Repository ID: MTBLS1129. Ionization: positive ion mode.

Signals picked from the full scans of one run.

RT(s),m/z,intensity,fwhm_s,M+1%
423,184.073,4.2e4,4,-
423,524.902,5.4e5,4,-
423,525.900,3.9e5,4,-
423,506.363,3.6e5,3,21
423,526.044,3.3e5,3,-
423,526.182,1.5e5,3,-
423,527.615,7.0e4,3,-
423,530.298,5.1e4,2,-
424,546.353,2.5e6,6,24
424,627.469,6.7e5,2,26
424,543.345,6.4e5,3,51
424,805.025,1.7e5,3,90
424,552.334,5.8e4,3,47
424,281.666,8.6e5,4,-
424,487.279,1.0e5,4,20
424,535.857,5.9e4,3,9
424,535.357,4.7e4,3,30
425,608.324,9.7e4,4,23
425,290.661,4.4e4,3,28
425,524.377,5.1e6,3,-
425,562.328,1.5e5,5,23
425,546.593,1.1e5,5,8
425,548.359,7.0e4,5,9
427,104.106,1.0e5,7,-
428,508.341,4.3e5,3,19
428,530.321,4.8e4,3,22
429,550.388,2.2e6,3,25
429,572.368,8.4e5,3,21
429,294.673,1.4e5,3,26
429,550.625,8.9e4,3,14
429,344.262,5.7e4,4,20
431,125.985,4.1e4,7,-
432,341.178,5.6e4,2,17
433,303.231,4.0e5,3,16
433,252.643,2.1e5,4,21
433,504.280,1.2e5,4,17
433,461.234,9.0e4,4,18
434,466.335,5.8e6,5,-
434,467.336,3.2e6,3,19
434,488.312,1.6e6,3,14
434,466.549,8.2e5,3,17
434,466.718,3.3e5,3,-
434,466.827,2.3e5,3,-
434,294.315,2.3e5,3,17
434,485.303,2.0e5,3,47
434,467.827,1.4e5,3,-
434,931.647,7.6e4,3,45
434,445.269,6.4e4,3,18
434,448.318,6.1e4,3,-
434,312.327,5.9e4,3,19
434,969.596,5.8e4,3,45
434,468.001,5.1e4,3,-
434,488.538,4.9e4,3,-
434,466.942,4.4e4,3,-
435,508.378,1.6e6,3,20
435,456.404,2.8e5,3,22
435,508.604,6.1e4,3,4
435,510.391,2.2e6,3,22
435,510.622,8.0e4,3,12
435,530.358,1.5e5,3,19
436,532.377,4.5e5,3,18
436,482.420,5.6e4,2,23
436,341.306,5.7e4,12,20
437,526.314,5.6e5,10,17
437,496.340,5.1e4,4,20
437,548.297,1.0e5,11,20
437,279.233,9.0e4,3,17
438,538.386,1.1e5,4,20
438,560.370,5.7e4,3,22
438,576.406,7.8e4,10,23
439,492.345,9.8e5,3,18
439,492.572,4.2e4,3,5
439,514.328,7.3e4,3,21
440,536.407,6.3e4,3,22
442,344.262,7.6e4,3,17
444,496.339,1.0e5,3,18
446,492.345,5.3e5,4,17
446,514.328,5.4e4,4,23
446,538.386,3.3e5,3,21
446,560.370,1.3e5,3,23
447,536.409,4.4e4,3,-
448,367.194,2.3e5,3,17
448,311.236,1.7e5,3,18
448,373.210,1.4e5,3,17
448,385.167,1.1e5,3,21
448,329.246,2.6e6,3,19
448,518.359,8.9e4,3,24
448,329.577,4.7e4,3,28
449,480.346,1.4e5,4,19
450,84.960,5.8e5,1,-
452,237.222,2.9e5,3,13
452,219.210,7.8e4,3,15
452,352.177,4.2e4,3,21
453,735.398,8.6e5,3,32
453,742.500,1.4e5,2,37
454,714.469,7.2e5,3,40
454,473.193,5.7e5,2,19
454,307.129,1.6e5,3,13
454,719.805,1.4e5,2,-
454,484.436,4.1e4,3,26
